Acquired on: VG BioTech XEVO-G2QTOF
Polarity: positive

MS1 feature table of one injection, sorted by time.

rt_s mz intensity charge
170 146.061 4.4e2 -
170 344.119 3.5e2 -
170 130.007 2.5e2 -
170 408.013 2.5e2 -
170 295.059 1.9e2 -
170 143.038 1.7e2 -
170 129.054 1.6e2 -
170 177.054 5.0e2 -
170 443.229 1.9e2 -
170 535.143 1.6e2 -
170 121.064 1.6e2 -
170 345.114 1.6e2 -
171 341.081 4.5e2 -
171 341.092 3.6e2 -
171 747.161 3.2e2 -
171 370.086 3.0e2 -
171 180.039 2.8e2 -
171 137.058 2.5e2 -
171 302.120 2.3e2 -
171 723.218 2.2e2 1
171 151.037 2.1e2 -
171 140.069 2.0e2 -
171 369.118 1.4e2 -
171 343.081 4.2e2 -
171 327.107 3.7e2 -
171 231.169 3.0e2 -
171 128.949 2.7e2 -
171 135.080 1.9e2 -
171 111.044 1.9e2 -
171 157.050 1.7e2 -
172 294.137 3.9e2 -
172 353.087 3.8e2 -
172 710.204 3.7e2 -
172 362.123 2.9e2 -
172 301.065 1.8e2 -
172 202.954 1.3e2 -
172 344.108 5.3e2 -
172 723.192 1.6e2 -
173 186.952 2.1e2 -
173 811.184 1.8e2 -
173 628.163 1.6e2 -
174 487.132 2.0e2 -
174 465.106 5.7e2 1
174 693.192 4.5e2 1
174 414.073 1.3e2 -
175 195.063 1.9e2 -
175 145.049 1.4e2 -
175 763.111 1.2e2 -
175 710.186 3.2e2 -
175 448.120 2.3e2 -
175 182.982 2.0e2 -
175 711.201 1.5e2 -
177 518.137 2.8e2 -
177 747.148 2.3e2 -
177 611.153 2.1e2 -
177 726.219 1.4e2 -
177 723.206 1.3e2 -
178 414.231 3.1e2 -
178 113.097 1.8e2 -
178 184.983 1.5e2 -
178 386.196 2.3e2 -
178 323.116 2.2e2 -
178 705.167 1.9e2 1
178 223.136 1.7e2 -
178 513.106 1.4e2 -
179 111.043 1.5e2 -
179 139.037 3.4e2 -
179 130.966 3.4e2 -
180 165.085 4.2e2 -
180 154.990 1.9e2 -
180 387.199 4.8e2 1
180 113.964 1.9e2 -
180 199.080 1.6e2 -
180 148.059 1.6e2 -
180 179.036 1.5e2 -
180 871.232 1.4e2 -
180 202.953 2.3e2 -
181 919.280 2.8e2 -
181 346.132 1.8e2 -
181 130.158 1.5e2 -
181 408.013 1.3e2 -
182 308.095 1.5e2 -
183 339.102 4.8e2 -
183 451.118 2.5e2 -
183 795.145 1.5e2 -
184 173.133 3.4e2 -
184 400.162 3.1e2 -
184 191.147 1.4e2 -
186 919.266 5.7e2 -
186 181.049 3.8e2 -
186 181.084 2.3e2 -
187 461.227 4.6e2 -
187 447.109 3.8e2 -
187 127.074 2.3e2 -
187 354.092 2.0e2 -
187 186.957 1.6e2 -
187 356.097 4.3e2 -
187 141.957 1.7e2 -
188 450.101 4.7e2 -
188 426.233 3.3e2 -
188 597.172 1.9e2 -
188 419.139 1.8e2 -
188 345.139 1.3e2 -
189 372.165 4.8e2 -
189 613.165 4.4e2 -
189 353.090 4.0e2 -
189 145.049 1.7e2 -
189 776.682 1.2e2 -
190 515.113 3.1e2 -
190 393.060 2.7e2 -
190 920.273 2.6e2 -
190 787.239 2.0e2 -
190 965.260 1.6e2 -
191 965.242 1.7e2 -
191 495.217 2.6e2 2
191 209.154 2.0e2 -
193 443.219 3.7e2 -
193 182.986 2.5e2 -
193 129.090 1.9e2 -
193 169.122 1.7e2 -
194 414.173 5.7e2 -
194 709.192 5.5e2 -
194 443.215 3.5e2 -
195 288.018 2.2e2 -
195 535.146 1.8e2 -
195 373.125 1.4e2 -
195 111.019 2.1e2 -
195 406.172 1.8e2 -
195 624.295 1.7e2 -
195 207.139 1.6e2 -
196 325.067 2.9e2 -
196 691.173 1.4e2 -
197 456.070 4.4e2 -
197 410.183 2.4e2 -
197 97.027 2.0e2 -
197 259.078 1.6e2 -
197 225.144 1.3e2 -
197 949.243 4.1e2 -
197 147.114 1.8e2 -
197 449.221 1.6e2 -
198 950.265 5.0e2 1
198 206.081 3.7e2 -
198 302.122 2.8e2 -
198 127.040 2.6e2 -
198 196.070 1.9e2 -
198 140.069 3.0e2 -
198 163.059 2.1e2 -
198 308.084 1.5e2 -
198 626.292 1.5e2 -
198 170.078 1.5e2 -
199 182.083 5.1e2 -
199 758.229 3.8e2 -
199 175.084 2.6e2 -
199 757.200 3.2e2 -
199 127.037 2.3e2 -
199 220.062 1.9e2 -
199 125.097 1.6e2 -
199 337.095 1.5e2 -
199 146.058 1.3e2 -
199 515.122 1.3e2 -
200 391.077 4.6e2 1
200 207.064 4.5e2 -
200 171.021 4.0e2 -
200 355.106 3.8e2 -
200 157.049 2.4e2 -
200 481.183 2.0e2 -
200 308.093 1.6e2 -
200 143.035 1.5e2 -
200 129.052 1.4e2 -
200 153.130 2.0e2 -
200 175.059 2.0e2 -
200 129.057 1.5e2 -
202 307.101 1.6e2 -
202 127.111 1.6e2 -
202 190.956 1.6e2 -
202 167.105 1.5e2 -
203 181.048 2.4e2 -
203 112.017 2.1e2 -
203 197.118 4.8e2 -
203 624.279 4.7e2 -
203 133.101 3.1e2 -
203 193.069 1.9e2 -
203 412.215 1.8e2 -
203 307.088 3.7e2 -
203 709.191 3.7e2 -
203 153.092 3.5e2 -
203 606.268 2.6e2 -
203 128.950 2.2e2 -
203 949.249 1.7e2 -
203 419.697 1.7e2 -
203 519.245 1.7e2 -
203 442.123 1.7e2 -
203 141.958 1.6e2 -
204 434.271 4.4e2 -
204 171.103 2.6e2 -
204 355.099 4.4e2 -
204 433.143 2.2e2 -
204 102.013 1.5e2 -
204 353.085 1.5e2 -
204 109.101 1.5e2 -
204 107.083 1.4e2 -
204 408.171 1.3e2 -
205 155.107 2.1e2 -
205 371.206 1.9e2 -
205 411.194 1.9e2 -
205 434.213 1.7e2 -
205 371.193 1.4e2 -
205 404.138 1.3e2 -
205 319.044 3.1e2 -
205 127.075 2.8e2 -
205 709.203 2.3e2 -
205 226.074 1.4e2 -
205 173.116 1.3e2 -
205 164.033 1.3e2 -
205 183.105 1.3e2 -
205 153.127 1.3e2 -
206 627.152 4.4e2 -
206 528.283 3.4e2 -
206 224.067 1.5e2 -
206 193.159 1.4e2 -
206 175.038 1.3e2 -
206 404.154 3.4e2 -
206 432.186 3.4e2 -
206 147.116 3.0e2 -
206 186.955 2.7e2 -
206 178.057 1.4e2 -
206 167.107 1.4e2 -
206 395.072 2.4e2 -
206 442.133 2.2e2 -
206 128.948 2.1e2 -
206 202.946 1.5e2 -
206 506.161 1.3e2 -
207 130.007 2.6e2 -
207 216.117 2.5e2 -
207 133.098 1.5e2 -
207 411.153 2.0e2 -
207 395.077 1.9e2 -
207 308.090 1.7e2 -
207 119.105 1.4e2 -
208 330.192 5.3e2 -
208 369.184 5.1e2 -
208 440.112 4.0e2 -
208 165.090 3.2e2 -
208 119.086 2.6e2 -
208 113.962 1.5e2 -
208 421.148 3.2e2 -
208 179.141 3.1e2 -
208 123.081 2.9e2 -
208 113.058 2.1e2 -
209 95.086 4.2e2 -
209 283.059 3.6e2 -
209 517.138 2.9e2 -
211 147.046 4.5e2 -
211 339.107 2.5e2 -
211 173.127 2.0e2 -
211 154.991 1.8e2 -
211 193.074 1.6e2 -
211 753.332 1.4e2 -
211 215.076 3.4e2 -
211 325.066 2.2e2 -
211 128.954 1.6e2 -
211 107.085 1.6e2 -
212 128.948 1.8e2 -
212 709.216 1.3e2 -
212 528.277 3.5e2 -
212 148.060 1.9e2 -
212 202.945 1.3e2 -
213 409.120 1.7e2 -
213 183.104 1.7e2 -
213 133.102 1.6e2 -
213 359.165 3.8e2 -
213 608.294 1.6e2 -
213 373.122 2.7e2 -
213 421.157 1.8e2 -
213 734.319 1.7e2 -
214 182.984 1.8e2 -
214 406.180 1.3e2 -
214 421.145 4.9e2 -
214 293.100 1.8e2 -
214 308.093 1.4e2 -
214 207.135 5.0e2 -
214 225.153 1.8e2 -
214 519.202 1.7e2 -
214 179.071 1.6e2 -
214 400.208 1.4e2 -
214 400.228 1.4e2 -
214 207.063 1.4e2 -
215 627.298 2.0e2 -
215 113.963 1.3e2 -
215 585.239 2.7e2 -
215 149.931 1.8e2 -
215 127.039 1.7e2 -
215 195.064 2.3e2 -
215 387.204 1.7e2 -
215 186.959 1.7e2 -
215 492.208 1.4e2 -
215 205.085 1.3e2 -
215 179.105 1.2e2 -
216 240.159 2.9e2 -
216 480.178 2.1e2 -
216 711.293 1.6e2 -
216 167.106 3.1e2 -
216 141.959 2.4e2 -
216 295.110 1.6e2 -
216 319.114 1.4e2 -
216 111.019 3.3e2 -
216 552.264 2.3e2 -
216 145.048 2.2e2 -
216 153.055 2.2e2 -
216 169.083 1.7e2 -
216 125.095 1.3e2 -
216 265.104 1.3e2 -
216 110.019 3.8e2 -
216 401.162 3.6e2 -
217 225.168 2.9e2 -
217 368.173 2.8e2 3
217 265.110 1.8e2 -
217 434.222 1.6e2 -
217 409.128 3.3e2 -
217 319.042 2.2e2 -
217 319.119 1.8e2 -
217 195.068 1.7e2 -
217 757.228 2.8e2 -
217 373.130 2.4e2 -
217 480.171 1.9e2 -
217 368.179 1.8e2 -
217 227.168 1.5e2 -
217 149.929 1.5e2 -
217 551.761 2.2e2 -
218 182.985 2.1e2 -
218 207.103 1.7e2 -
218 177.111 3.2e2 -
218 409.116 2.6e2 -
218 355.117 2.2e2 -
218 627.162 2.1e2 -
218 112.018 1.8e2 -
218 531.200 1.7e2 -
218 185.115 1.2e2 -
218 141.091 4.9e2 -
218 384.216 3.7e2 -
218 117.090 2.8e2 -
218 515.116 2.1e2 -
218 186.958 2.0e2 -
218 378.119 1.5e2 -
220 186.954 2.4e2 -
220 503.193 1.6e2 -
220 159.962 1.3e2 -
220 130.966 3.9e2 -
220 502.188 2.4e2 -
220 195.064 2.4e2 -
220 479.173 1.7e2 -
220 135.118 1.4e2 -
220 147.930 1.3e2 -
221 308.089 2.0e2 -
221 102.011 1.9e2 -
221 381.129 1.8e2 -
221 391.082 1.6e2 -
221 443.303 5.3e2 -
221 207.139 4.5e2 -
221 169.977 3.7e2 -
221 387.197 3.0e2 -
221 533.127 2.0e2 -
221 344.083 3.8e2 -
221 373.063 3.4e2 -
221 181.051 2.7e2 -
221 130.005 2.4e2 -
221 333.192 2.0e2 -
221 95.084 1.3e2 -
221 330.186 3.5e2 -
221 375.068 1.9e2 -
221 552.251 1.6e2 -
221 567.180 1.5e2 -
222 473.239 2.2e2 -
222 533.140 2.0e2 -
222 183.136 1.6e2 -
222 775.210 1.2e2 -
222 843.260 3.5e2 -
222 387.205 2.7e2 -
222 537.211 2.5e2 -
222 183.138 1.7e2 -
222 344.089 1.4e2 -
222 199.029 1.4e2 -
223 434.197 5.4e2 -
223 435.205 2.6e2 -
223 143.039 2.0e2 -
223 375.063 1.9e2 -
223 216.122 3.8e2 1
223 128.950 3.1e2 -
223 235.182 2.9e2 -
223 549.176 1.9e2 -
223 844.253 1.7e2 -
223 128.107 1.6e2 -
223 163.147 1.4e2 -
223 550.177 1.3e2 -
224 389.219 5.7e2 -
224 210.155 3.3e2 -
224 227.166 2.8e2 -
224 173.133 2.4e2 -
224 149.097 1.3e2 -
224 389.214 4.3e2 -
